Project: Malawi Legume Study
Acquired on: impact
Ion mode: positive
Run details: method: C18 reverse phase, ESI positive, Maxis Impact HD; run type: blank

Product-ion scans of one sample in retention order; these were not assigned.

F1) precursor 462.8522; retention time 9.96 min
90.9765 851
91.9771 99
107.9676 85
135.0070 102
147.0408 79
158.9650 999
159.9647 95
160.9674 92
168.0427 115
176.9749 85
195.9587 79
210.1466 108
226.9498 993
231.1353 85
266.9571 76
293.1005 112
294.9421 174
302.8125 118
327.0423 76
351.1985 92
398.3789 85
405.1806 82

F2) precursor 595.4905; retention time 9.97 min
97.0616 25
158.9633 75
184.8945 33
195.9720 25
226.9512 229
244.1225 26
287.9910 33
294.9410 33
310.3107 54
359.8819 29
362.9251 57
377.9701 31
426.8013 27
457.1658 36
504.9326 39
509.2834 27
592.6949 26
593.0179 29
593.3771 45
593.4695 36
593.6039 28
595.4912 999

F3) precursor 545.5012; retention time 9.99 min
158.9651 68
165.1566 48
195.9627 54
205.0853 48
223.1366 61
226.9514 166
243.9474 75
253.2747 54
257.1455 48
296.3427 88
298.3477 999
317.8743 47
400.9210 48
409.2133 52
463.6818 59
471.0839 64
478.7426 45
529.3922 72
529.5266 50
542.5322 54
543.4620 50
545.5012 972

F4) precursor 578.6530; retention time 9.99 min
78.0059 549
90.9740 338
106.9576 324
172.0132 380
195.9730 957
226.9563 830
238.9083 408
270.2395 338
282.2806 563
298.3506 436
299.3510 352
327.3353 493
327.3846 633
442.8715 394
442.9398 422
444.9244 436
445.1754 366
464.9987 408
560.5714 366
575.3727 535
575.4229 999
575.4561 844

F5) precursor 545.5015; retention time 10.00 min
150.0742 73
164.1484 86
171.0021 78
226.9467 121
241.2166 68
243.9398 78
249.1910 73
256.9980 68
275.1373 76
282.8765 88
296.3322 182
298.3456 999
309.1201 96
311.1279 91
352.9064 111
420.8502 71
542.2670 81
543.2972 88
543.3889 103
543.4399 76
543.5126 103
545.5005 659

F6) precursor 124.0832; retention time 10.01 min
83.0606 9
84.0440 11
124.0869 999

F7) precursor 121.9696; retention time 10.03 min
82.0641 66
103.9561 40
107.0730 66
121.9667 999

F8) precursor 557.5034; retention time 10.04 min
90.9767 135
210.0918 87
216.9286 153
226.9522 334
252.2712 153
256.9693 81
270.2626 114
285.2906 78
298.3153 96
300.3568 102
310.2209 105
318.2221 87
352.8928 171
457.8049 78
510.8234 84
535.3127 78
538.5172 120
553.6601 84
554.3744 205
554.6453 96
554.8759 126
557.5049 999

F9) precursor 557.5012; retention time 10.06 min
80.9463 68
90.9752 74
158.9655 74
173.1553 56
216.8822 64
216.9225 68
218.9197 68
226.9535 245
252.2719 77
253.2726 53
265.1413 63
266.2894 82
353.0215 69
418.9870 74
420.8864 101
542.9846 61
554.4951 71
554.6326 69
554.8840 111
554.9721 60
555.4608 61
557.5061 999

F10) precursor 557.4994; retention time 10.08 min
90.9756 110
156.0202 119
158.9619 180
193.8742 131
214.9986 147
216.9242 339
226.9510 339
235.9441 98
277.1442 107
284.2563 98
284.2961 107
284.9110 119
286.9919 110
354.9772 101
371.1010 128
474.3324 156
554.3714 159
554.8617 153
555.3614 147
555.3847 150
555.4369 110
557.5061 999

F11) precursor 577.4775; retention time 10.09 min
158.9650 85
205.0476 99
226.9588 71
238.1112 71
250.9655 81
263.9282 71
282.2841 134
326.3744 127
331.2340 78
362.0230 120
395.0974 81
429.3506 88
440.1490 99
507.0175 95
509.1584 99
522.7547 95
539.0369 102
558.3060 85
574.3929 131
574.5010 173
575.4122 427
577.4827 999

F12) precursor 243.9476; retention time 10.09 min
85.1017 150
86.1009 37
90.9771 35
107.9673 88
175.0358 33
184.0906 33
185.0396 51
219.0589 41
221.0079 33
225.1454 40
242.2864 999

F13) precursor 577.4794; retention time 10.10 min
120.0860 39
170.1316 41
172.9868 32
175.0169 37
184.8905 42
200.9517 46
216.9246 37
243.9453 53
271.9651 39
298.3463 42
301.1663 36
306.0201 30
306.8926 30
307.9697 40
308.1157 31
331.9520 33
454.9417 36
573.4651 36
575.2969 36
575.3287 40
575.4126 286
577.4806 999

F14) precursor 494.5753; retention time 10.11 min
82.9453 103
90.9792 341
104.9891 103
133.1019 143
158.9678 999
199.9890 107
226.9495 713
242.2828 127
243.2585 119
258.9463 115
298.3562 135
311.2899 83
357.1580 91
361.0080 178
423.8520 111
423.9647 107
424.9961 103
425.0512 95
425.0851 99
428.4065 99
429.0127 103
451.0019 99

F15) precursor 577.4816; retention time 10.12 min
90.9765 50
103.0142 18
157.1207 18
158.9638 77
226.9527 64
282.2662 19
284.3210 22
327.0023 22
330.4114 19
404.9171 23
451.0031 19
506.2862 18
509.1588 23
513.0073 18
566.0155 18
574.2992 20
574.3323 23
574.5055 23
574.6486 19
575.3450 42
575.4136 92
577.4800 999

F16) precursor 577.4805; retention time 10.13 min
90.9768 31
158.9713 18
208.9147 14
226.9507 44
239.0535 13
258.1629 16
258.9915 12
270.9802 12
298.3531 17
339.0505 15
371.1613 15
372.9688 23
440.9680 13
452.3528 16
532.9738 15
572.1951 17
574.4827 23
574.8387 15
575.3000 14
575.4064 163
575.5050 24
577.4813 999

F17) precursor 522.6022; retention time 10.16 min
80.9453 9
90.9761 16
158.9648 6
184.8889 7
184.9799 7
216.9227 21
218.9204 6
226.9542 26
248.0948 6
268.3015 5
270.3165 51
284.9673 6
298.3487 38
299.3557 12
300.3574 7
320.8674 8
386.9860 5
418.9585 7
512.4736 6
522.5988 999

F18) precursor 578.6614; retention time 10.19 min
90.9768 35
125.0364 24
226.9486 27
243.9566 36
248.9788 24
263.9650 23
280.2703 23
281.2374 23
295.2819 24
297.9010 34
298.3513 36
310.9846 37
343.3293 26
353.2062 37
470.9248 31
507.9041 28
514.0036 24
561.4011 29
575.4102 57
576.3768 32
576.4202 52
578.6617 999

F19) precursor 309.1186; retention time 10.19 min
111.0452 483
174.0126 310
183.1571 396
184.8638 293
191.9198 413
194.1128 396
197.0546 396
223.0853 500
226.1992 465
237.1163 396
242.9215 448
249.1066 569
253.0534 345
264.8956 293
268.1097 310
291.1399 293
307.1046 500
307.1624 999

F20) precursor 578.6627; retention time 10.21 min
91.9806 30
158.9632 53
170.9603 47
195.0664 32
205.0450 33
242.9364 28
264.2757 30
275.0692 36
298.3550 89
306.8969 35
315.2045 28
357.0759 62
383.0034 36
399.9253 36
402.9158 35
464.8902 33
548.1253 30
575.3792 67
575.4066 92
576.3845 54
576.4224 67
578.6614 999

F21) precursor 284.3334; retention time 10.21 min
80.9472 143
90.9669 60
116.9681 17
147.0016 21
148.9332 59
148.9854 26
201.0507 19
210.8827 37
216.9199 132
225.0662 32
228.8911 22
233.8475 20
233.9018 38
240.2729 22
243.1472 27
243.2875 22
252.9120 19
261.8954 36
263.8633 17
265.2571 34
281.1458 28
284.3328 999

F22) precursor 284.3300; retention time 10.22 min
80.9459 60
85.1021 63
90.9770 165
121.9905 44
148.9316 47
148.9889 49
170.0339 50
183.1763 29
210.8813 100
216.9262 125
217.0792 32
226.9487 71
228.8986 41
233.9093 54
234.9100 46
239.8803 31
245.1843 38
257.0689 37
258.8892 43
261.8899 41
275.0813 65
284.3327 999

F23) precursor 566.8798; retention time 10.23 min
90.9745 209
121.0097 98
158.9642 591
226.9513 999
227.9557 88
251.0872 80
282.2986 106
283.0293 77
294.9413 250
295.8929 77
299.9542 95
310.3115 95
312.3284 77
317.0704 77
317.8763 85
362.9287 723
430.9135 403
431.9055 80
501.1205 77
563.8607 80
564.3797 108
564.6438 736

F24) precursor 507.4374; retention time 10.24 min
190.0541 118
226.9492 99
234.0211 80
270.9898 80
293.1187 87
301.0306 84
370.8641 80
371.1754 133
373.1996 87
393.1024 77
411.3292 102
436.9805 124
438.0282 77
442.9538 77
459.3238 105
478.2067 80
486.9863 93
504.5185 111
505.2837 232
505.3284 173
505.3575 139
507.4373 999

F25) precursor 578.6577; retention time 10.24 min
158.9668 27
174.9263 27
191.0745 27
195.9689 50
226.9030 27
240.9704 33
243.2983 29
263.9573 60
273.0329 34
282.2742 32
298.3462 106
331.9449 59
377.0137 34
425.0922 35
467.9268 36
496.1614 33
510.9159 50
534.4316 30
572.5754 38
575.3954 68
575.4668 29
578.6605 999

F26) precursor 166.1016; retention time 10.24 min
83.0591 233
107.0566 164
123.0891 65
124.0584 82
124.0867 999
125.0621 89
125.0831 178
148.0836 86
149.0663 75
150.0960 92

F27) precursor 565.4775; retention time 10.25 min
81.0283 40
90.9750 254
158.9639 431
176.0378 49
226.9528 639
228.9549 63
235.1376 43
283.2930 57
284.3013 40
294.9370 110
309.3235 45
313.3380 42
341.7988 35
362.9291 459
430.9117 358
496.9604 60
521.9413 44
522.0923 43
562.3286 84
562.5031 44
563.3823 163
565.4833 999

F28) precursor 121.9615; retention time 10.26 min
121.9661 999
122.0517 38
122.0698 30
122.0941 195

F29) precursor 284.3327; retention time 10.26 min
80.9479 144
83.0842 30
90.9749 30
111.9564 33
135.9708 39
148.9339 60
149.0184 24
149.0831 34
150.9306 35
152.0074 30
158.9628 33
170.0348 41
210.8919 63
216.9225 203
217.0833 35
218.8980 44
239.0274 32
251.9046 44
262.8965 30
279.9048 46
280.8953 25
284.3326 999

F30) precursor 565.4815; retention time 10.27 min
90.9768 112
158.9648 198
200.9505 45
226.9541 582
266.2774 45
282.2761 60
284.2206 36
294.9403 89
298.3492 49
310.3154 46
311.3158 65
362.9260 322
363.9309 47
430.8509 41
430.9155 246
497.0133 57
560.4006 46
562.3246 44
562.5255 46
563.3271 35
563.4276 44
565.4828 999

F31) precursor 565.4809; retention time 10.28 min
90.9745 67
92.9813 55
132.9893 29
158.9647 187
226.9523 640
227.9601 75
282.2754 67
283.2650 56
294.9375 59
300.3273 28
311.3040 35
327.8747 29
361.0535 31
362.9260 286
364.0224 34
430.9146 164
432.9174 38
496.9766 46
563.3277 33
563.3675 52
563.4468 49
565.4797 999

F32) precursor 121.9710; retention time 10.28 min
94.0634 999

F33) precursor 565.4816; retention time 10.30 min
90.9766 200
158.9590 147
175.0371 52
189.9818 41
226.9195 85
226.9537 716
229.0664 43
281.2996 50
282.2698 54
294.9417 120
310.3115 41
326.8741 49
333.0125 55
358.9510 41
362.8455 53
362.8876 52
362.9285 245
430.9106 146
562.3309 86
563.3708 85
563.4058 93
565.4831 999

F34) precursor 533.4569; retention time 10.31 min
90.9763 237
158.9440 27
158.9644 84
159.0711 29
183.9596 31
192.9229 32
200.9617 33
226.9531 365
281.2962 34
282.2832 123
283.2890 27
326.1551 31
362.9303 47
388.0002 33
395.9893 32
447.3398 31
484.0070 30
531.3197 37
531.3887 166
531.4797 78
531.5956 31
533.4561 999

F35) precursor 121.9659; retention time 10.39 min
90.9380 69
108.0678 49
121.9657 999

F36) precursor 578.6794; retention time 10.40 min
198.1963 117
201.0481 112
207.9643 204
226.9492 225
243.0697 129
263.9562 362
281.2954 166
282.2795 999
298.3478 229
299.3009 275
299.3575 175
301.0050 137
340.1615 112
399.9228 129
440.9443 125
471.9636 125
530.4001 112
537.5380 566
537.9821 125
538.5379 112
575.4106 516
576.4169 487

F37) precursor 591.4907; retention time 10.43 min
90.9765 83
120.0825 47
158.9631 60
165.0123 46
204.9163 36
262.2512 37
308.3829 47
375.2059 37
408.9407 37
420.8788 55
483.4409 37
521.1213 45
523.2256 37
534.9722 43
550.0804 37
587.5419 56
588.3946 37
588.4828 43
588.5535 132
589.4093 66
589.5561 65
591.4951 999

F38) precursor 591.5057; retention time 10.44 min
90.9746 326
166.1585 217
216.9291 224
217.0817 177
226.9380 170
251.9166 177
253.8832 170
255.0613 163
295.3009 231
310.3108 204
342.8708 163
405.2358 190
454.9661 177
462.7806 231
480.7029 217
496.4406 258
555.3657 183
581.4211 197
588.5512 999
589.3093 204
589.4233 211
589.5507 673

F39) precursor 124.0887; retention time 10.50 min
83.0594 15
84.0441 5
97.0755 6
124.0871 999
